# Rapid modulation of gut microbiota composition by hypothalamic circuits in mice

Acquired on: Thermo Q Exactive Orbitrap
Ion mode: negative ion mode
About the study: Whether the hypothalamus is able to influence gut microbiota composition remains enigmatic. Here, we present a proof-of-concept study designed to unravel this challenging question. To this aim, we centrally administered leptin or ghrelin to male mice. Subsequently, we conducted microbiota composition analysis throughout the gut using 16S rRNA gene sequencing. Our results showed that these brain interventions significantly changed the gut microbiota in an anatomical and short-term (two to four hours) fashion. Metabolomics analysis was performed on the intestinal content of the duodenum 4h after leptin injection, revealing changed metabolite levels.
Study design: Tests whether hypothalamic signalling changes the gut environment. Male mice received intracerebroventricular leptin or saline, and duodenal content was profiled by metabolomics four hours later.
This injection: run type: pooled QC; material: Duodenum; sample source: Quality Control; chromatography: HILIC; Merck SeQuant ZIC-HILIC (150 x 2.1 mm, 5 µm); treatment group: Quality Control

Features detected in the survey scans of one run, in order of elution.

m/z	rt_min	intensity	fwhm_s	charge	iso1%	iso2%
151.0624	15.86	4.2e4	71	-	-	-
224.0417	15.86	3.9e4	77	-	-	-
177.9671	15.86	3.2e4	35	-	-	-
173.0101	15.86	2.8e4	39	-	-	-
90.9809	15.91	3.7e5	29	-	-	-
175.9696	15.91	1.3e5	48	-	-	-
180.9006	15.91	6.5e4	48	-	-	-
166.8342	15.91	6.2e4	26	-	-	-
143.0362	15.91	4.7e4	45	-	-	-
116.9085	15.91	4.4e4	90	-	-	-
257.8195	15.91	3.3e4	16	-	-	-
168.8881	15.91	3.2e4	48	-	-	-
310.9319	15.91	3.0e4	54	-	-	-
154.9295	15.91	3.0e4	35	-	-	-
270.9921	15.91	2.6e4	32	-	-	-
216.8774	15.97	3.1e5	55	-	-	-
191.8560	15.97	2.7e5	52	-	-	-
185.8666	15.97	2.3e5	52	-	-	-
159.8797	15.97	2.2e5	55	-	-	-
241.8992	15.97	1.9e5	55	-	-	-
161.8769	15.97	1.7e5	52	-	-	-
158.8478	15.97	1.6e5	48	-	-	-
121.9453	15.97	1.2e5	48	-	-	-
243.9562	15.97	7.6e4	42	-	-	-
192.9596	15.97	6.2e4	39	-	-	-
148.9508	15.97	5.7e4	39	-	-	-
192.0674	15.97	4.2e4	84	-	-	-
146.9841	15.97	4.1e4	26	-	-	-
450.2861	15.97	4.0e4	38	-	-	-
208.0549	15.97	3.4e4	32	-	-	-
325.2388	15.97	3.0e4	61	-	-	-
73.9707	15.97	2.9e4	64	-	-	-
63.9926	16.02	7.9e4	161	-	-	-
155.8754	16.02	2.9e4	32	-	-	-
68.9958	16.13	3.7e5	77	-	-	-
182.9822	16.13	1.3e5	48	-	-	-
182.9805	16.13	9.3e4	74	-	-	-
212.0214	16.13	8.1e4	16	-	-	-
183.0053	16.13	5.0e4	45	-	-	-
316.0388	16.13	2.9e4	16	-	-	-
231.0611	16.18	4.7e5	16	-	-	-
248.0509	16.18	4.5e5	16	-	-	-
162.0711	16.18	3.5e5	16	-	-	-
239.0401	16.18	2.6e5	16	-	-	-
222.0500	16.18	2.6e5	16	-	-	-
340.1252	16.18	2.6e5	13	-	-	-
349.1362	16.18	2.2e5	10	-	-	-
199.0509	16.18	2.0e5	13	-	-	-
221.0324	16.18	1.2e5	16	-	-	-
162.0776	16.18	1.1e5	16	-	-	-
190.0397	16.18	9.3e4	13	-	-	-
299.0483	16.18	8.7e4	19	-	-	-
262.9979	16.18	7.2e4	16	-	-	-
290.0369	16.18	5.7e4	19	-	-	-
261.0500	16.18	5.1e4	13	-	-	-
194.0830	16.18	4.0e4	161	-	-	-
143.0725	16.18	3.4e4	38	-	-	-
304.2361	16.18	2.4e4	45	-	-	-
173.0576	16.24	2.1e4	26	-	-	-
217.9923	16.29	5.0e4	29	-	-	-
141.0319	16.29	3.7e4	38	-	-	-
82.9466	16.29	3.6e4	45	-	-	-
187.8617	16.34	5.4e5	10	-	-	-
160.8430	16.34	4.0e5	13	-	-	-
237.9506	16.34	5.8e4	80	-	-	-
121.0056	16.34	3.0e4	54	-	-	-
125.0005	16.40	3.0e4	35	-	-	-
182.9976	16.45	1.2e5	93	-	-	-
313.0984	16.45	4.4e4	67	-	-	-
114.0208	16.45	3.7e4	38	-	-	-
162.9835	16.45	2.9e4	61	-	-	-
271.2274	16.45	2.6e4	45	-	-	-
229.1184	16.50	3.6e5	16	-	-	-
251.1001	16.50	3.5e5	16	-	-	-
241.0919	16.50	2.2e5	16	-	-	-
273.0200	16.50	1.8e5	16	-	-	-
219.1101	16.50	1.8e5	13	-	-	-
131.0837	16.50	1.2e5	13	-	-	-
533.1049	16.50	1.1e5	13	-	-	-
258.0817	16.50	7.2e4	16	-	-	-
309.1038	16.50	4.0e4	13	-	-	-
243.0096	16.50	3.3e4	22	-	-	-
143.0361	16.50	3.2e4	19	-	-	-
246.1082	16.55	1.9e5	16	-	-	-
138.0947	16.55	1.1e5	13	-	-	-
172.9587	16.55	1.1e5	132	-	-	-
268.0899	16.55	9.7e4	16	-	-	-
262.9893	16.55	6.9e4	19	-	-	-
185.0130	16.55	6.3e4	48	-	-	-
94.9725	16.55	5.9e4	45	-	-	-
319.0877	16.55	5.6e4	13	-	-	-
117.0571	16.61	4.9e4	164	-	-	-
90.9809	16.66	4.2e5	70	-	-	-
327.2332	16.66	4.0e4	128	-	-	-
235.9264	16.71	6.5e4	35	-	-	-
164.8371	16.77	4.1e5	16	-	-	-
91.0276	16.77	4.0e5	64	-	-	-
68.9958	16.77	3.8e5	35	-	-	-
216.8773	16.77	3.2e5	13	-	-	-
191.8559	16.77	2.2e5	13	-	-	-
159.8796	16.77	1.9e5	13	-	-	-
241.8991	16.77	1.8e5	13	-	-	-
185.8666	16.77	1.6e5	13	-	-	-
161.8769	16.77	1.5e5	16	-	-	-
90.9840	16.77	7.7e4	58	-	-	-
158.8477	16.77	7.4e4	13	-	-	-
63.9926	16.77	7.2e4	158	-	-	-
92.0107	16.82	1.1e5	373	-	-	-
130.9585	16.82	9.2e4	26	-	-	-
192.0343	16.82	2.7e4	48	-	-	-
235.9538	16.87	5.6e5	90	-	-	-
208.9351	16.87	1.3e5	109	-	-	-
236.9535	16.87	6.7e4	58	-	-	-
88.9886	16.87	5.7e4	87	-	-	-
155.8754	16.93	2.8e4	42	-	-	-
313.9306	16.98	5.6e4	48	-	-	-
134.0009	16.98	3.7e4	52	-	-	-
155.0473	16.98	3.5e4	35	-	-	-
153.0316	16.98	3.0e4	77	-	-	-
156.0677	16.98	2.5e4	32	-	-	-
145.0995	17.04	7.2e4	22	-	-	-
210.9321	17.04	5.7e4	158	-	-	-
450.2853	17.04	3.9e4	29	-	-	-
264.9343	17.04	3.7e4	19	-	-	-
153.1136	17.09	1.0e5	22	-	-	-
403.3064	17.09	5.2e4	42	-	-	-
82.9466	17.14	5.2e4	55	-	-	-
188.9338	17.14	4.7e4	149	-	-	-
185.0575	17.14	3.7e4	80	-	-	-
152.9970	17.14	3.6e4	19	-	-	-
159.0674	17.14	3.6e4	55	-	-	-
98.0256	17.14	3.5e4	65	-	-	-
183.0047	17.14	3.1e4	29	-	-	-
255.1098	17.19	8.7e4	13	-	-	-
146.9246	17.19	4.1e4	23	-	-	-
162.9834	17.19	3.2e4	36	-	-	-
228.9992	17.25	2.1e5	29	-	-	-
142.9829	17.25	5.6e4	97	-	-	-
238.9319	17.25	5.0e4	120	-	-	-
116.9085	17.25	3.6e4	61	-	-	-
90.9814	17.30	4.1e5	87	-	-	-
164.9580	17.30	1.0e5	97	-	-	-
182.9818	17.30	1.0e5	32	-	-	-
146.9731	17.30	7.4e4	113	-	-	-
191.9471	17.30	3.0e4	35	-	-	-
170.9453	17.36	6.1e4	100	-	-	-
135.0519	17.36	4.0e4	58	-	-	-
125.0006	17.36	3.3e4	26	-	-	-
170.8343	17.36	2.8e4	32	-	-	-
82.9466	17.36	2.8e4	13	-	-	-
158.9796	17.41	1.2e5	33	-	-	-
69.0095	17.41	4.1e4	106	-	-	-
115.0161	17.41	3.9e4	122	-	-	-
108.0435	17.47	4.8e4	20	-	-	-
113.0564	17.47	4.0e4	29	-	-	-
112.0417	17.47	3.8e4	45	-	-	-
451.2708	17.47	3.6e4	26	-	-	-
172.9422	17.47	3.2e4	42	-	-	-
181.9386	17.52	1.3e5	87	-	-	-
224.9998	17.52	5.8e4	132	-	-	-
183.0002	17.52	4.2e4	39	-	-	-
73.9708	17.52	2.7e4	55	-	-	-
164.9485	17.57	6.7e4	61	-	-	-
265.9504	17.57	6.4e4	148	-	-	-
144.9246	17.57	4.7e4	48	-	-	-
155.8753	17.57	4.3e4	42	-	-	-
126.9063	17.57	3.9e4	49	-	-	-
192.0344	17.57	2.7e4	23	-	-	-
90.9804	17.63	3.8e5	16	-	-	-
90.9970	17.63	1.9e5	45	-	-	-
241.0946	17.63	4.6e4	23	-	-	-
346.0562	17.63	3.3e4	55	-	-	-
124.8923	17.63	3.2e4	32	-	-	-
68.9958	17.68	3.6e5	62	-	-	-
180.9739	17.68	2.0e5	232	-	-	-
248.9604	17.68	1.1e5	197	-	-	-
313.0984	17.68	4.6e4	171	-	-	-
182.9979	17.74	1.2e5	126	-	-	-
211.0843	17.74	4.9e4	13	-	-	-
178.9213	17.74	3.7e4	39	-	-	-
185.0129	17.74	2.9e4	32	-	-	-
295.2278	17.74	2.6e4	61	-	-	-
229.0061	17.79	8.4e4	97	-	-	-
203.9373	17.79	7.0e4	107	-	-	-
316.9481	17.79	5.0e4	90	-	-	-
126.0210	17.79	4.6e4	139	-	-	-
84.9437	17.79	4.4e4	32	-	-	-
154.0587	17.79	4.2e4	77	-	-	-
666.1637	17.79	2.8e4	19	-	-	-
92.9287	17.84	6.2e4	68	-	-	-
260.9160	17.84	4.0e4	58	-	-	-
175.9696	17.84	3.5e4	22	-	-	-
74.0249	17.84	2.9e4	26	-	-	-
159.9730	17.90	9.2e4	100	-	-	-
343.8938	17.90	3.7e4	65	-	-	-
254.0154	17.90	3.7e4	52	-	-	-
132.8691	17.95	5.5e5	161	-	-	-
91.0275	17.95	4.5e5	65	-	-	-
326.9035	17.95	7.4e4	126	-	-	-
134.0189	17.95	4.2e4	32	-	-	-
292.9864	17.95	4.0e4	32	-	-	-
154.9294	17.95	3.7e4	87	-	-	-
271.2275	17.95	3.1e4	42	-	-	-
90.9803	18.00	3.5e5	32	-	-	-
248.9219	18.00	1.2e5	187	-	-	-
181.9481	18.00	7.8e4	84	-	-	-
114.9911	18.00	4.8e4	122	-	-	-
170.8343	18.00	4.2e4	36	-	-	-
130.9934	18.06	4.2e4	48	-	-	-
240.9023	18.06	2.6e4	16	-	-	-
125.0257	18.11	1.2e5	32	-	-	-
158.0832	18.11	1.1e5	16	-	-	-
187.0984	18.11	8.5e4	35	-	-	-
214.9541	18.11	4.0e4	26	-	-	-
114.0208	18.11	2.9e4	26	-	-	-
259.9336	18.11	2.8e4	26	-	-	-
116.0366	18.16	1.7e5	19	-	-	-
142.0520	18.16	1.7e5	16	-	-	-
165.0428	18.16	1.3e5	23	-	-	-
201.1252	18.16	6.1e4	39	-	-	-
264.9341	18.16	4.5e4	22	-	-	-
134.0505	18.16	3.5e4	19	-	-	-
346.0562	18.16	3.1e4	19	-	-	-
138.8614	18.22	4.5e4	55	-	-	-
146.0293	18.22	3.5e4	26	-	-	-
158.9796	18.27	1.2e5	126	-	-	-
182.9994	18.27	8.7e4	26	-	-	-
210.8677	18.27	5.1e4	19	-	-	-
162.9835	18.27	4.2e4	36	-	-	-
88.9886	18.27	4.0e4	32	-	-	-
115.0162	18.27	3.6e4	42	-	-	-
181.0377	18.27	3.4e4	68	-	-	-
282.9405	18.27	2.7e4	20	-	-	-
92.0351	18.38	6.5e4	171	-	-	-
154.9294	18.38	2.9e4	26	-	-	-
159.0675	18.44	3.4e4	61	-	-	-
246.1457	18.49	1.1e5	16	-	-	-
98.0256	18.49	4.5e4	36	-	-	-
260.9157	18.49	3.0e4	16	-	-	-
206.9223	18.54	3.7e4	81	-	-	-
73.9708	18.60	2.4e4	68	-	-	-
91.0280	18.65	4.4e5	29	-	-	-
118.9053	18.65	5.9e4	319	-	-	-
135.9220	18.65	2.7e4	45	-	-	-
102.0206	18.70	2.0e5	26	-	-	-
94.0121	18.70	6.6e4	316	-	-	-
159.9663	18.70	4.8e4	135	-	-	-
152.9971	18.70	3.4e4	13	-	-	-
130.0885	18.76	2.1e5	19	-	-	-
209.0672	18.76	1.8e5	13	-	-	-
179.0571	18.76	1.6e5	16	-	-	-
193.0362	18.76	1.1e5	52	-	-	-
197.0675	18.76	7.3e4	26	-	-	-
147.0311	18.76	5.5e4	29	-	-	-
159.0786	18.76	5.0e4	19	-	-	-
82.9466	18.76	3.8e4	84	-	-	-
187.1095	18.81	5.2e4	74	-	-	-
114.9911	18.81	4.3e4	32	-	-	-
136.9110	18.81	3.3e4	22	-	-	-
187.8736	18.86	3.8e4	23	-	-	-
134.0506	18.86	3.8e4	39	-	-	-
226.0653	18.86	3.7e4	71	-	-	-
162.9836	18.86	3.4e4	32	-	-	-
153.0317	18.92	3.7e4	32	-	-	-
171.0786	18.97	5.0e4	168	-	-	-
181.0377	18.97	4.6e4	29	-	-	-
140.0366	18.97	4.2e4	45	-	-	-
90.9807	19.03	4.5e5	26	-	-	-
82.9466	19.03	4.6e4	29	-	-	-
92.9754	19.08	1.9e5	570	-	-	-
92.9287	19.08	5.0e4	61	-	-	-
62.9854	19.08	3.6e4	29	-	-	-
211.9142	19.13	8.3e4	32	-	-	-
104.9550	19.13	7.0e4	206	-	-	-
170.9454	19.13	5.4e4	36	-	-	-
90.9817	19.19	3.5e5	39	-	-	-
177.0414	19.19	4.3e4	45	-	-	-
183.8493	19.19	4.2e4	193	-	-	-
453.3052	19.19	3.6e4	68	-	-	-
237.9502	19.19	3.2e4	42	-	-	-
265.8772	19.19	3.1e4	42	-	-	-
255.8222	19.24	3.9e5	13	-	-	-
257.8193	19.24	3.5e5	13	-	-	-
245.8949	19.24	3.1e5	26	-	-	-
123.0628	19.24	2.2e5	13	-	-	-
212.8853	19.24	2.0e5	126	-	-	-
122.8956	19.24	1.8e5	87	-	-	-
235.9265	19.24	1.5e5	23	-	-	-
197.8086	19.24	1.2e5	16	-	-	-
259.8161	19.24	1.1e5	16	-	-	-
148.0450	19.24	1.0e5	19	-	-	-
226.9097	19.24	8.3e4	39	-	-	-
154.0588	19.24	8.0e4	13	-	-	-
299.9192	19.24	6.8e4	32	-	-	-
239.9042	19.24	6.1e4	87	-	-	-
163.8739	19.24	5.9e4	161	-	-	-
218.8767	19.24	5.1e4	55	-	-	-
108.0436	19.24	4.2e4	29	-	-	-
260.9157	19.24	4.0e4	48	-	-	-
197.0674	19.24	3.5e4	23	-	-	-
73.0297	19.24	3.0e4	23	-	-	-
181.0727	19.24	3.0e4	36	-	-	-
164.0727	19.30	8.4e4	48	-	-	-
188.8956	19.30	6.9e4	74	-	-	-
209.9197	19.30	6.1e4	35	-	-	-
213.9113	19.30	5.7e4	203	-	-	-
143.0362	19.30	4.6e4	103	-	-	-
115.0162	19.30	4.4e4	52	-	-	-
316.9481	19.30	3.6e4	64	-	-	-
154.9294	19.30	3.5e4	29	-	-	-
264.9342	19.30	3.1e4	23	-	-	-
248.0777	19.30	3.1e4	29	-	-	-
168.8373	19.35	4.0e5	19	-	-	-
197.8529	19.35	3.8e5	19	-	-	-
195.8559	19.35	3.3e5	19	-	-	-
172.8310	19.35	2.8e5	23	-	-	-
199.8505	19.35	1.5e5	19	-	-	-
174.8301	19.35	1.3e5	19	-	-	-
182.9829	19.35	9.7e4	23	-	-	-
204.9250	19.35	7.3e4	184	-	-	-
176.8270	19.35	6.4e4	13	-	-	-
138.8614	19.35	2.5e4	29	-	-	-
124.9852	19.40	6.4e4	210	-	-	-
343.8939	19.40	4.7e4	84	-	-	-
333.9386	19.40	4.1e4	23	-	-	-
91.0275	19.46	4.5e5	35	-	-	-
126.0210	19.46	4.7e4	48	-	-	-
171.0787	19.46	4.1e4	22	-	-	-
159.0787	19.46	3.5e4	51	-	-	-
228.9991	19.51	1.7e5	42	-	-	-
295.2280	19.51	4.2e4	39	-	-	-
170.8850	19.51	3.8e4	77	-	-	-
182.8975	19.51	3.0e4	32	-	-	-
90.9808	19.56	4.2e5	32	-	-	-
159.9874	19.56	4.3e4	81	-	-	-
236.0052	19.56	3.3e4	19	-	-	-
173.9664	19.62	4.1e4	119	-	-	-
144.9246	19.62	3.9e4	35	-	-	-
187.8733	19.67	4.1e4	51	-	-	-
182.9782	19.67	3.3e4	29	-	-	-
68.9958	19.72	2.9e5	39	-	-	-
90.9917	19.72	1.0e5	51	-	-	-
316.9215	19.72	6.4e4	55	-	-	-
145.9509	19.72	5.1e4	258	-	-	-
142.9829	19.72	4.0e4	74	-	-	-
135.9221	19.72	3.5e4	22	-	-	-
181.0377	19.72	3.5e4	93	-	-	-
255.9218	19.72	3.2e4	32	-	-	-
90.9813	19.78	3.8e5	36	-	-	-
90.9834	19.78	1.2e5	35	-	-	-
94.9726	19.78	6.6e4	93	-	-	-
289.9020	19.78	3.8e4	90	-	-	-
73.9707	19.78	3.7e4	16	-	-	-
180.0676	19.78	3.6e4	106	-	-	-
224.9092	19.83	1.1e5	122	-	-	-
152.9971	19.83	2.7e4	29	-	-	-
231.9438	19.88	1.8e5	74	-	-	-
168.8881	19.88	1.1e5	93	-	-	-
124.8923	19.88	5.3e4	123	-	-	-
172.9423	19.88	4.0e4	23	-	-	-
191.8628	19.88	3.2e4	64	-	-	-
292.9868	19.88	2.9e4	16	-	-	-
185.8665	19.94	4.3e5	171	-	-	-
186.8984	19.94	2.3e5	119	-	-	-
141.8690	19.94	2.1e5	132	-	-	-
143.8662	19.94	1.2e5	139	-	-	-
112.0417	19.94	3.8e4	19	-	-	-
157.8844	19.99	5.5e4	93	-	-	-
213.9173	19.99	3.9e4	74	-	-	-
195.9065	19.99	3.0e4	26	-	-	-
173.0828	19.99	3.0e4	32	-	-	-
282.9411	19.99	2.7e4	26	-	-	-
161.8768	20.05	4.0e5	161	-	-	-
98.0256	20.05	5.7e4	64	-	-	-
113.0564	20.05	5.3e4	16	-	-	-
88.9886	20.05	4.6e4	74	-	-	-
114.9912	20.05	4.3e4	26	-	-	-
136.9111	20.05	4.0e4	141	-	-	-
125.0258	20.10	9.8e4	13	-	-	-
113.0258	20.10	4.7e4	100	-	-	-
171.0787	20.10	4.6e4	93	-	-	-
172.8311	20.10	3.3e4	16	-	-	-
68.9958	20.15	2.7e5	19	-	-	-
228.9991	20.15	1.7e5	35	-	-	-
187.0985	20.15	4.3e4	29	-	-	-
248.8873	20.15	3.9e4	100	-	-	-
215.8809	20.21	1.0e5	119	-	-	-
82.9466	20.21	4.7e4	84	-	-	-
238.9321	20.21	4.1e4	64	-	-	-
315.8335	20.21	3.9e4	35	-	-	-
91.0274	20.26	4.7e5	42	-	-	-
90.9805	20.26	3.4e5	35	-	-	-
186.8649	20.26	6.4e4	35	-	-	-
240.9025	20.26	6.3e4	19	-	-	-
206.9225	20.26	5.3e4	26	-	-	-
156.0677	20.26	4.1e4	19	-	-	-
213.8837	20.31	1.0e5	48	-	-	-
91.9909	20.31	8.4e4	26	-	-	-
130.0885	20.31	6.1e4	51	-	-	-
210.8678	20.31	4.6e4	109	-	-	-
